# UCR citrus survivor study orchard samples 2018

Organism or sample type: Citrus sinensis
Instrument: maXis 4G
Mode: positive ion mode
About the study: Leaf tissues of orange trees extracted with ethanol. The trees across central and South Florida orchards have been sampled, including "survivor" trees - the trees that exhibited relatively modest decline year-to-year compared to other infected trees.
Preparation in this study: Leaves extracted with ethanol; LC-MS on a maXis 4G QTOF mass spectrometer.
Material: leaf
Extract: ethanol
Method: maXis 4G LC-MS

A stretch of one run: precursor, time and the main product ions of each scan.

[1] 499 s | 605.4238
```text
81.0318 → 10
125.0599 → 8
161.1328 → 6
243.1720 → 19
259.0945 → 5
265.0848 → 6
266.0891 → 5
281.0810 → 28
338.1038 → 11
344.2365 → 5
345.2412 → 65
346.2439 → 15
349.1414 → 124
350.1495 → 26
351.2474 → 11
365.1374 → 16
366.1385 → 8
367.1485 → 7
386.1173 → 6
485.1582 → 7
500.2449 → 6
501.2299 → 5
505.1640 → 10
602.3197 → 7
605.4238 → 1000
```

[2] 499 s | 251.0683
```text
83.0868 → 36
95.0853 → 41
118.9181 → 32
136.9333 → 70
143.0684 → 41
153.0532 → 36
154.0641 → 39
172.9540 → 41
183.0359 → 52
185.0303 → 42
186.0214 → 37
187.0721 → 33
189.1649 → 35
191.0693 → 63
195.0642 → 81
196.1149 → 38
197.0538 → 77
200.9918 → 35
221.0622 → 54
221.0790 → 42
234.1302 → 112
235.1303 → 87
237.0047 → 35
237.1006 → 74
246.1061 → 55
246.9811 → 63
248.8938 → 48
251.0670 → 1000
```

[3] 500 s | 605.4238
```text
81.0303 → 31
81.0691 → 13
125.0579 → 27
161.1300 → 10
182.9794 → 9
199.0347 → 10
229.0840 → 14
243.1735 → 31
259.0952 → 15
263.0629 → 11
265.0891 → 12
266.0709 → 9
281.0778 → 24
338.1046 → 20
345.2402 → 160
346.2438 → 40
349.1412 → 213
350.1427 → 44
365.1346 → 61
376.1181 → 10
483.1843 → 11
501.2256 → 10
505.1653 → 36
561.2444 → 24
602.2765 → 9
602.3210 → 10
603.2480 → 9
605.4237 → 1000
```

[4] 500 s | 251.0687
```text
79.0535 → 38
81.0686 → 45
83.0823 → 46
85.0583 → 44
113.0611 → 45
116.9710 → 32
120.0473 → 43
123.0332 → 35
135.1150 → 35
136.9300 → 90
151.1130 → 35
154.9548 → 54
155.1074 → 32
172.9511 → 42
181.0936 → 65
185.1303 → 38
192.9560 → 44
195.0641 → 106
197.8589 → 39
199.0487 → 36
205.1581 → 43
207.0023 → 40
210.9689 → 97
218.9960 → 46
228.9753 → 65
234.1237 → 79
235.1301 → 56
251.0686 → 1000
```

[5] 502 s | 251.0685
```text
96.0880 → 38
112.9613 → 40
118.9178 → 61
133.1002 → 44
136.9295 → 117
154.9392 → 45
155.0715 → 46
177.0423 → 38
177.1625 → 45
182.9828 → 38
193.0800 → 53
195.0706 → 112
204.0819 → 67
205.0828 → 45
208.1214 → 51
217.1035 → 42
220.1129 → 202
221.0979 → 63
228.9789 → 42
230.0698 → 62
232.1082 → 50
234.1281 → 158
235.1388 → 220
236.1390 → 45
237.0998 → 40
246.9916 → 51
248.1376 → 38
251.0707 → 1000
```

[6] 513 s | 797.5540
```text
81.0316 → 52
125.0575 → 120
133.1034 → 25
161.1322 → 43
201.1634 → 49
241.1564 → 110
242.1576 → 23
285.1844 → 163
286.1856 → 22
343.2249 → 258
344.2280 → 72
375.2511 → 286
376.2543 → 70
445.2922 → 1000
446.2960 → 243
447.2977 → 39
```

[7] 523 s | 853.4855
```text
257.0794 → 28
313.1448 → 51
493.3292 → 105
494.3293 → 35
595.3978 → 1000
596.4016 → 347
597.4028 → 74
613.4062 → 35
```

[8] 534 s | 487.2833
```text
135.1192 → 25
148.9972 → 317
161.1305 → 27
175.0365 → 29
205.0510 → 43
217.0505 → 47
220.1098 → 29
227.0704 → 72
229.0491 → 63
229.0938 → 98
234.1251 → 36
245.0811 → 135
250.1588 → 109
259.0967 → 341
260.0988 → 93
263.0486 → 92
264.0493 → 26
319.1104 → 42
329.1391 → 142
339.2879 → 117
340.2930 → 74
375.1757 → 108
431.2356 → 86
432.2384 → 39
453.1616 → 33
484.2549 → 54
485.2718 → 76
487.2788 → 1000
```

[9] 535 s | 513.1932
```text
97.0666 → 60
170.9803 → 77
175.0420 → 74
179.1066 → 66
197.0607 → 62
200.1103 → 58
213.0547 → 76
215.0353 → 87
225.0530 → 56
229.0857 → 119
245.0817 → 187
251.0683 → 185
252.0727 → 57
257.0826 → 180
259.0472 → 122
259.0976 → 138
260.1009 → 86
271.1016 → 59
277.1482 → 64
281.0820 → 269
282.0853 → 391
313.1435 → 89
335.1222 → 77
411.1247 → 241
412.1300 → 130
510.2703 → 247
510.3182 → 64
513.1928 → 1000
```

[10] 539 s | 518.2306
```text
121.1074 → 19
123.0419 → 22
161.0307 → 19
168.0788 → 24
180.0638 → 30
181.0870 → 39
195.0796 → 20
201.0398 → 22
205.0482 → 22
205.0917 → 19
215.0393 → 27
215.0710 → 21
215.1251 → 21
217.0557 → 42
249.1087 → 20
250.1538 → 22
251.1686 → 24
259.0957 → 196
260.0978 → 46
272.0509 → 19
291.0716 → 25
313.1460 → 49
342.2098 → 38
357.0065 → 18
406.1103 → 32
462.1683 → 83
464.1927 → 26
518.2325 → 1000
```

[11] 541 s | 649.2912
```text
196.1117 → 92
229.0887 → 63
248.1436 → 100
259.0971 → 76
266.1550 → 274
280.1711 → 190
284.0577 → 63
307.0863 → 56
310.0746 → 158
310.1092 → 417
311.1135 → 67
313.1426 → 94
315.1429 → 195
321.1444 → 173
324.0869 → 64
324.1583 → 67
325.0929 → 89
326.0970 → 60
338.1020 → 527
339.1045 → 94
340.1181 → 611
341.1230 → 173
390.1011 → 62
420.1425 → 129
603.2439 → 288
604.2554 → 90
647.4594 → 90
649.2916 → 1000
```

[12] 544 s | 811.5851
```text
315.1441 → 43
353.2666 → 431
354.2688 → 96
355.2253 → 475
356.2277 → 99
479.3503 → 1000
480.2866 → 40
480.3551 → 324
481.3607 → 72
497.3600 → 23
```

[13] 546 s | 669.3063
```text
125.0563 → 169
191.0331 → 190
203.0349 → 714
217.0142 → 309
217.0473 → 182
243.1744 → 212
247.1011 → 206
257.0800 → 404
259.0952 → 527
269.0794 → 167
273.0732 → 203
285.1102 → 158
309.1130 → 218
311.1284 → 171
327.1248 → 442
345.2416 → 1000
346.2423 → 186
349.1413 → 367
383.1862 → 164
529.1508 → 391
530.1517 → 147
585.2092 → 731
586.2180 → 211
599.2311 → 191
603.2308 → 265
613.2443 → 238
614.2458 → 182
669.3040 → 503
```

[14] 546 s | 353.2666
```text
93.0697 → 30
95.0845 → 96
101.0640 → 30
105.0729 → 29
110.1027 → 30
111.0580 → 30
112.0283 → 41
131.0023 → 30
137.0492 → 36
162.0942 → 45
167.0267 → 35
187.0759 → 30
195.1090 → 36
203.0206 → 41
204.1086 → 40
209.0790 → 41
237.1266 → 35
259.1019 → 39
261.2177 → 30
275.2779 → 40
330.1113 → 42
331.3024 → 52
339.1053 → 30
351.1427 → 80
351.1866 → 47
351.2367 → 135
351.7378 → 62
353.2651 → 1000
```

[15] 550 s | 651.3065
```text
181.0880 → 28
198.1278 → 39
268.1691 → 176
269.2147 → 24
280.0637 → 24
282.1826 → 80
284.0583 → 23
308.0915 → 32
310.0697 → 109
310.1068 → 213
311.0762 → 25
311.1115 → 46
324.0891 → 40
325.0887 → 24
338.1021 → 337
339.1060 → 123
340.1169 → 326
341.1219 → 64
342.1148 → 23
372.1309 → 23
390.0959 → 34
405.1174 → 25
420.1428 → 87
429.1881 → 46
429.6810 → 25
605.2654 → 176
606.2649 → 106
651.3051 → 1000
```

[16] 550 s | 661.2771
```text
181.0882 → 36
201.0905 → 37
206.0978 → 28
208.1128 → 29
215.0663 → 32
255.0961 → 29
257.0826 → 175
258.0782 → 29
280.1311 → 28
281.0780 → 44
285.0641 → 26
286.0755 → 31
293.0761 → 34
297.1163 → 28
313.1432 → 145
319.0916 → 33
324.1265 → 56
334.1164 → 400
335.1241 → 486
336.1295 → 95
338.0980 → 39
403.1882 → 1000
404.1924 → 295
405.2000 → 34
452.1857 → 24
576.3176 → 29
578.2892 → 28
658.2629 → 52
```

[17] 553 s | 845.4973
```text
155.0108 → 21
183.0426 → 65
201.0535 → 23
215.0337 → 36
215.0698 → 25
229.0873 → 22
243.1020 → 24
245.0824 → 27
257.0810 → 193
258.0849 → 28
259.0965 → 23
271.0966 → 142
272.1004 → 20
313.1440 → 1000
314.1476 → 218
315.1520 → 29
339.2910 → 89
381.2067 → 520
382.2108 → 138
383.2126 → 27
403.1910 → 21
447.2874 → 92
448.2925 → 21
```

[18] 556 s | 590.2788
```text
207.0979 → 52
250.1588 → 64
257.0823 → 60
265.0835 → 54
270.0776 → 53
332.1188 → 638
333.1229 → 97
341.1215 → 643
342.1259 → 114
350.1309 → 167
351.0925 → 87
351.1327 → 74
387.1145 → 75
411.3660 → 687
412.3666 → 170
413.3692 → 88
430.3758 → 51
480.1785 → 59
487.6779 → 60
488.1861 → 1000
488.6874 → 791
489.1858 → 169
490.1885 → 57
522.2148 → 289
522.7162 → 393
523.2162 → 152
556.2452 → 85
557.2536 → 62
```

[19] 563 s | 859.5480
```text
319.0914 → 26
334.1188 → 187
335.1236 → 231
336.1284 → 29
401.2661 → 89
402.2672 → 23
403.1894 → 1000
404.1917 → 240
405.1964 → 42
475.2867 → 21
476.2796 → 21
479.3522 → 134
480.3519 → 47
481.3639 → 38
```

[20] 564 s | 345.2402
```text
80.9261 → 41
81.0316 → 256
105.0687 → 34
107.0870 → 41
125.0560 → 138
126.0617 → 37
149.0243 → 35
165.0280 → 32
173.0968 → 38
243.1723 → 384
244.1776 → 86
251.0701 → 36
259.1008 → 70
268.1513 → 35
280.0636 → 41
287.0925 → 80
289.1080 → 31
299.1023 → 193
304.9057 → 38
308.0993 → 165
309.0995 → 32
313.1418 → 38
315.1976 → 32
317.1061 → 55
327.1298 → 44
343.1442 → 57
343.1910 → 63
345.2430 → 1000
```

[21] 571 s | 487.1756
```text
175.0382 → 55
187.0443 → 31
189.0542 → 93
191.0322 → 38
201.0541 → 32
203.0335 → 55
216.0749 → 29
217.0867 → 28
217.1577 → 28
229.0487 → 55
229.0844 → 47
230.0863 → 35
242.0929 → 30
243.1035 → 116
245.0815 → 1000
246.0866 → 206
253.0822 → 52
254.0889 → 27
257.0800 → 60
259.0956 → 301
260.0984 → 30
285.1021 → 28
313.1450 → 105
403.1924 → 47
431.1088 → 32
484.3791 → 50
485.2347 → 40
487.1729 → 407
```

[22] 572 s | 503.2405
```text
148.9985 → 181
163.1475 → 21
223.1341 → 24
229.0790 → 28
257.0811 → 24
259.0936 → 38
295.0971 → 85
311.1227 → 59
313.1452 → 85
319.0923 → 55
333.1098 → 261
334.1157 → 49
349.1061 → 116
350.1049 → 26
353.3062 → 96
354.3060 → 20
379.1200 → 28
417.1676 → 34
419.1450 → 129
420.1402 → 38
434.1702 → 430
435.1775 → 1000
436.1814 → 303
437.1850 → 53
501.2944 → 497
501.3655 → 33
503.2411 → 605
```

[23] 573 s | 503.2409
```text
97.1039 → 33
123.0414 → 28
148.9976 → 242
163.1482 → 81
165.0912 → 26
214.0558 → 34
229.0486 → 28
259.0982 → 31
266.1541 → 40
267.0616 → 34
295.0973 → 123
311.1275 → 40
313.1403 → 91
319.0939 → 28
333.1122 → 197
334.1122 → 70
349.1061 → 65
350.1100 → 47
353.3034 → 129
419.1444 → 141
420.1459 → 30
434.1690 → 557
435.1765 → 993
436.1819 → 227
437.1786 → 42
501.2955 → 836
501.3548 → 78
503.2415 → 1000
```

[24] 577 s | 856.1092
```text
83.0857 → 23
187.1076 → 42
196.1124 → 54
205.1178 → 69
349.2079 → 22
354.2319 → 1000
354.7335 → 483
355.2353 → 104
355.7338 → 27
359.2531 → 137
359.7536 → 29
363.2366 → 20
373.2044 → 20
391.2166 → 25
518.2349 → 49
520.2433 → 32
521.3591 → 190
521.8587 → 132
522.3666 → 46
522.8604 → 21
523.3711 → 21
526.3785 → 51
526.8801 → 25
```

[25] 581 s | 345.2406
```text
81.0310 → 343
82.0372 → 118
97.0682 → 103
110.9743 → 115
119.0872 → 100
121.1059 → 118
125.0580 → 973
126.0629 → 109
151.1525 → 148
152.0684 → 133
160.0783 → 121
175.0460 → 151
175.0803 → 121
183.1030 → 146
191.0746 → 139
217.0866 → 121
221.0350 → 124
227.0712 → 203
243.1754 → 1000
244.1747 → 251
271.1123 → 109
279.9144 → 103
286.1176 → 106
306.1883 → 109
342.1288 → 115
343.1375 → 115
343.1821 → 103
345.2436 → 921
```

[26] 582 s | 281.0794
```text
83.0830 → 81
106.0640 → 124
111.1218 → 99
115.0562 → 132
116.9734 → 121
121.0990 → 148
125.0865 → 134
125.1334 → 113
149.1351 → 81
153.1683 → 59
161.0391 → 105
181.0871 → 99
181.9945 → 81
182.0847 → 70
189.1600 → 113
190.1243 → 102
193.1381 → 70
194.0954 → 169
209.1966 → 75
215.0173 → 105
224.0111 → 75
232.0718 → 75
241.0170 → 75
242.0452 → 108
252.1122 → 94
255.0640 → 91
278.7347 → 99
281.0818 → 1000
```

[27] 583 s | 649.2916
```text
181.0867 → 45
196.1113 → 39
224.1070 → 35
264.1398 → 45
266.1550 → 67
280.1721 → 133
281.1721 → 34
284.0550 → 85
307.0865 → 33
308.0567 → 35
310.0701 → 119
310.1064 → 133
311.0775 → 34
322.1111 → 44
323.0849 → 38
324.0861 → 112
338.1019 → 262
339.1090 → 64
340.1159 → 319
341.1219 → 43
367.2242 → 47
390.0946 → 33
403.1904 → 97
420.1465 → 145
421.1477 → 69
466.1928 → 35
603.2446 → 38
649.2900 → 1000
```

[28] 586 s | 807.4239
```text
145.0937 → 46
194.1017 → 59
213.0465 → 44
250.1523 → 51
252.1405 → 54
252.1723 → 68
313.1496 → 52
327.1539 → 74
334.1164 → 114
335.1237 → 101
335.2584 → 83
349.1424 → 185
350.1414 → 55
351.2089 → 43
365.2316 → 59
381.1984 → 43
403.1890 → 903
404.1946 → 161
427.2268 → 1000
428.2327 → 363
437.1918 → 44
450.3972 → 44
479.3485 → 48
483.2541 → 70
503.2224 → 48
578.8217 → 52
804.3777 → 47
805.4752 → 43
```

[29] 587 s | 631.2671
```text
81.0695 → 70
109.0998 → 63
135.0781 → 53
139.1085 → 53
181.0887 → 58
195.1037 → 81
196.1107 → 55
198.0817 → 44
198.1262 → 145
234.1296 → 79
251.0670 → 70
266.0816 → 68
266.1571 → 57
268.1683 → 104
271.1035 → 47
285.1637 → 47
334.1180 → 283
335.1246 → 287
338.1051 → 66
360.0847 → 53
379.2308 → 46
388.1860 → 60
396.2498 → 46
403.1903 → 1000
404.1924 → 292
421.2016 → 74
589.2329 → 68
629.4542 → 105
```

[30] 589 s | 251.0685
```text
103.0769 → 152
123.0419 → 99
128.0650 → 120
158.0563 → 81
161.1382 → 88
168.0874 → 131
179.0784 → 88
180.0739 → 46
181.0878 → 138
191.0853 → 81
194.0961 → 127
195.0646 → 276
196.1153 → 353
205.1961 → 67
206.1008 → 81
208.1158 → 173
209.1286 → 92
211.0522 → 99
220.1157 → 449
222.1297 → 191
223.1579 → 71
227.8682 → 92
231.1011 → 148
234.0694 → 95
234.1248 → 460
235.1353 → 424
238.1433 → 78
251.0707 → 1000
```

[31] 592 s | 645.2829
```text
169.0867 → 46
243.0972 → 39
249.1104 → 31
265.0847 → 1000
266.0857 → 116
266.1729 → 29
313.1337 → 37
321.1511 → 57
335.1262 → 64
339.7071 → 31
340.1163 → 44
366.1131 → 37
381.2073 → 29
389.2144 → 32
403.1838 → 37
404.1907 → 30
422.2259 → 36
423.1865 → 31
522.1676 → 33
533.1541 → 77
534.1579 → 33
545.1875 → 39
575.2141 → 42
576.2145 → 77
577.2205 → 90
578.2216 → 42
642.3165 → 55
645.2831 → 596
```

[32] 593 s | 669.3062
```text
191.0329 → 121
203.0333 → 1000
204.0360 → 166
215.0346 → 107
215.0719 → 105
217.0138 → 401
257.0803 → 526
259.0957 → 431
269.0824 → 164
273.0755 → 269
309.1124 → 295
311.1286 → 162
327.1241 → 368
339.1247 → 103
345.2411 → 110
349.1418 → 97
369.2090 → 144
383.1880 → 137
529.1504 → 428
530.1545 → 165
585.2133 → 785
586.2141 → 295
587.2213 → 118
603.2221 → 299
604.2292 → 131
613.2460 → 305
614.2487 → 141
669.3058 → 856
```

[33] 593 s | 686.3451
```text
229.0850 → 66
306.1459 → 1000
307.1507 → 216
324.1568 → 42
334.1165 → 100
403.1883 → 66
404.1913 → 28
427.2243 → 39
683.4369 → 21
686.3426 → 161
```

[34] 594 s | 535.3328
```text
168.0823 → 23
180.0809 → 49
181.0894 → 82
182.0956 → 29
184.1125 → 28
195.1006 → 22
196.1129 → 216
197.1148 → 28
220.1110 → 21
222.1271 → 21
234.1287 → 34
250.1603 → 221
251.1642 → 30
252.1752 → 1000
253.1796 → 164
254.1836 → 25
281.0804 → 53
313.1446 → 123
374.1677 → 20
387.1892 → 23
388.1917 → 22
444.2510 → 41
447.2789 → 26
533.3226 → 73
535.3298 → 24
```

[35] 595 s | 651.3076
```text
198.0941 → 63
210.0906 → 56
229.0828 → 57
268.1706 → 65
282.0741 → 57
282.1874 → 80
284.0556 → 181
296.0533 → 44
308.0542 → 47
310.0732 → 234
310.1068 → 201
322.0715 → 49
322.1056 → 51
323.0785 → 74
324.0882 → 128
338.1020 → 314
339.1065 → 129
340.1158 → 308
341.1228 → 77
367.2284 → 100
378.1395 → 59
390.0960 → 112
420.1454 → 214
421.1483 → 56
466.1877 → 45
595.2413 → 57
605.2560 → 96
651.3093 → 1000
```

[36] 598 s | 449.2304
```text
166.0943 → 28
229.0854 → 25
319.0987 → 24
327.2757 → 22
334.1177 → 120
335.1218 → 74
403.1147 → 20
403.1892 → 1000
404.1914 → 276
405.1966 → 61
449.2267 → 46
```

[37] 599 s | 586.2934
```text
86.0993 → 24
159.1156 → 23
183.0742 → 23
185.1192 → 23
207.1060 → 30
213.0506 → 26
215.0712 → 24
227.0679 → 25
229.0472 → 36
229.0833 → 31
231.0998 → 58
248.0547 → 26
259.0949 → 101
260.1341 → 24
271.0966 → 49
284.0543 → 30
285.1086 → 34
313.2711 → 23
327.1560 → 68
328.1615 → 44
333.0926 → 24
334.1149 → 123
335.1239 → 79
358.2478 → 24
381.2027 → 45
517.2664 → 36
584.4686 → 45
586.2937 → 1000
```

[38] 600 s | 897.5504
```text
403.1934 → 64
403.2828 → 1000
404.2854 → 263
405.2876 → 45
415.1855 → 26
514.2334 → 34
517.2581 → 759
518.2609 → 255
519.2623 → 42
```

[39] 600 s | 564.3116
```text
105.0699 → 117
161.1364 → 99
184.1171 → 154
187.0736 → 126
192.1038 → 132
194.1046 → 111
196.1095 → 91
203.1807 → 156
210.0912 → 152
229.0858 → 315
235.1395 → 95
257.0823 → 214
271.0985 → 163
285.1465 → 88
287.1272 → 165
297.1116 → 197
313.1447 → 1000
342.1339 → 88
357.1969 → 97
396.2333 → 130
453.6633 → 101
454.2435 → 276
455.2491 → 125
505.3299 → 95
531.0330 → 95
561.4124 → 241
562.4748 → 113
564.3136 → 568
```

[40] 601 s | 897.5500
```text
250.1620 → 26
403.1877 → 27
403.2827 → 1000
404.2866 → 249
405.2888 → 49
517.2572 → 583
518.2610 → 223
519.2582 → 45
```

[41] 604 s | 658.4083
```text
167.0715 → 34
180.0813 → 57
181.0869 → 179
182.0952 → 55
184.1106 → 28
195.1007 → 24
196.1112 → 203
197.1176 → 58
217.1180 → 18
218.0918 → 23
224.1030 → 32
238.1609 → 38
259.0944 → 16
266.1531 → 23
267.1559 → 38
306.1452 → 448
307.1472 → 65
308.1541 → 17
324.1594 → 28
335.1263 → 30
375.2504 → 314
376.2531 → 69
377.2594 → 24
403.1875 → 86
403.2870 → 36
531.3975 → 17
656.4905 → 31
658.4083 → 1000
```

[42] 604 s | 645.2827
```text
135.0780 → 40
161.1353 → 62
178.0994 → 33
181.0869 → 38
258.0849 → 37
265.0839 → 762
266.0904 → 124
266.1563 → 39
289.1467 → 46
291.0616 → 50
310.1096 → 33
314.1488 → 40
319.1211 → 40
334.1169 → 62
335.1332 → 70
336.1299 → 42
338.1058 → 79
349.1498 → 50
365.2419 → 37
366.1109 → 50
385.1583 → 33
403.1887 → 56
533.1709 → 41
575.2095 → 47
576.2123 → 53
577.2255 → 84
643.4006 → 42
645.2865 → 1000
```

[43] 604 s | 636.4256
```text
167.0735 → 29
168.0798 → 95
169.0853 → 44
180.0814 → 113
181.0885 → 496
182.0934 → 194
183.1040 → 84
184.1123 → 56
196.1121 → 748
197.1156 → 120
207.1027 → 28
210.1293 → 80
217.0866 → 28
218.0969 → 36
223.1353 → 33
224.1085 → 141
225.1106 → 42
226.1218 → 85
233.1215 → 42
236.1429 → 55
238.1597 → 227
248.1437 → 139
266.1550 → 1000
267.1585 → 196
268.1603 → 34
284.1644 → 435
285.1710 → 76
636.4222 → 53
```

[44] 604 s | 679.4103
```text
95.0836 → 141
121.0268 → 342
166.0534 → 217
173.0971 → 114
181.0901 → 293
196.1139 → 633
206.1551 → 137
218.0935 → 156
219.0412 → 118
233.1200 → 426
235.1206 → 131
238.1607 → 171
239.1591 → 114
248.1489 → 321
252.1393 → 124
266.1519 → 230
267.1602 → 158
284.1688 → 171
302.1084 → 118
313.1487 → 156
349.1468 → 156
350.1387 → 196
353.1725 → 131
418.3063 → 152
661.4109 → 217
676.3483 → 116
677.3979 → 203
679.4095 → 1000
```

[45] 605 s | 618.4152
```text
119.0844 → 270
179.0648 → 187
189.0567 → 197
196.1122 → 517
203.0318 → 527
210.1303 → 237
215.0363 → 393
218.1227 → 223
229.0847 → 260
238.1591 → 507
243.0999 → 223
245.0838 → 213
245.9352 → 200
248.1416 → 337
256.0358 → 230
257.0813 → 327
266.1555 → 1000
267.1558 → 467
270.0813 → 200
272.0541 → 183
288.0836 → 243
299.1262 → 213
313.1414 → 503
322.1104 → 187
326.1406 → 827
354.1334 → 830
357.2560 → 193
487.1385 → 333
```

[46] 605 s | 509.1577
```text
171.1014 → 45
187.0770 → 43
197.0875 → 49
198.0954 → 65
220.1117 → 165
221.1153 → 47
234.1270 → 177
235.1343 → 196
236.1342 → 97
248.7513 → 50
250.1603 → 623
250.7287 → 44
251.0645 → 366
251.1639 → 211
252.0760 → 89
261.0875 → 49
269.0785 → 126
281.0786 → 1000
282.0420 → 48
282.0827 → 219
283.0819 → 74
299.0878 → 286
349.1583 → 73
351.1527 → 56
405.2198 → 63
423.1880 → 44
469.1799 → 52
499.2564 → 66
```

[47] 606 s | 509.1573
```text
81.0696 → 24
95.0845 → 26
161.1301 → 25
163.1536 → 23
167.1067 → 21
229.0851 → 48
229.1455 → 31
234.1261 → 81
235.1380 → 68
241.0894 → 22
243.0601 → 37
245.0806 → 27
250.1606 → 127
251.0699 → 376
251.1745 → 27
252.0711 → 39
259.1048 → 31
265.0932 → 31
269.0801 → 47
281.0787 → 1000
282.0836 → 201
286.1210 → 28
299.0917 → 71
300.0892 → 73
362.2126 → 22
422.1934 → 23
507.2781 → 38
507.3979 → 23
```

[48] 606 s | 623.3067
```text
189.0569 → 162
203.0319 → 135
215.0340 → 127
215.0687 → 102
229.0475 → 181
229.0869 → 248
243.0640 → 156
243.1057 → 148
245.0804 → 143
257.0785 → 488
258.0842 → 125
259.0983 → 109
297.1115 → 211
313.1432 → 362
326.1393 → 253
354.1359 → 476
356.1498 → 141
433.1223 → 149
471.1074 → 207
487.1378 → 1000
488.1383 → 284
499.1408 → 316
500.1390 → 104
539.1692 → 110
555.1987 → 487
556.2057 → 271
605.3030 → 141
623.3112 → 669
```

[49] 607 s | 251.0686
```text
81.0726 → 58
82.0639 → 45
107.1423 → 55
110.9799 → 45
130.9549 → 48
139.9902 → 48
156.0823 → 42
163.0727 → 47
166.0719 → 51
166.9664 → 56
168.0748 → 53
180.0835 → 67
181.0873 → 80
194.1009 → 80
195.0637 → 144
196.1094 → 130
217.1590 → 51
219.0976 → 39
220.1172 → 77
223.0349 → 43
224.2411 → 47
231.2013 → 51
234.1253 → 91
235.1369 → 223
237.1493 → 48
241.1700 → 98
249.1424 → 53
251.0689 → 1000
```

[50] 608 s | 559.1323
```text
121.1018 → 122
144.0780 → 49
181.0856 → 55
225.0388 → 65
226.0671 → 53
227.0710 → 63
238.1721 → 50
243.1739 → 63
252.1752 → 91
257.0769 → 84
259.0975 → 88
277.1420 → 59
281.0746 → 78
285.0460 → 50
309.1403 → 88
311.1261 → 82
311.1493 → 50
327.1626 → 88
329.1667 → 58
373.1022 → 60
491.2827 → 65
518.3259 → 55
556.2279 → 55
557.3094 → 87
557.3562 → 76
557.3938 → 153
557.4456 → 95
559.1339 → 1000
```

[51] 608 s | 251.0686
```text
109.0975 → 47
123.0433 → 55
131.9641 → 53
161.1311 → 53
168.0760 → 63
177.9360 → 45
178.0618 → 53
191.9938 → 47
192.2453 → 37
194.0757 → 50
195.0653 → 116
195.9806 → 50
196.1122 → 143
201.1502 → 68
205.1244 → 37
206.1234 → 55
207.0183 → 55
215.1305 → 53
220.1109 → 40
229.0879 → 53
232.0262 → 45
234.1289 → 81
235.1429 → 51
236.1626 → 65
236.9054 → 55
241.0884 → 47
249.1266 → 50
251.0694 → 1000
```
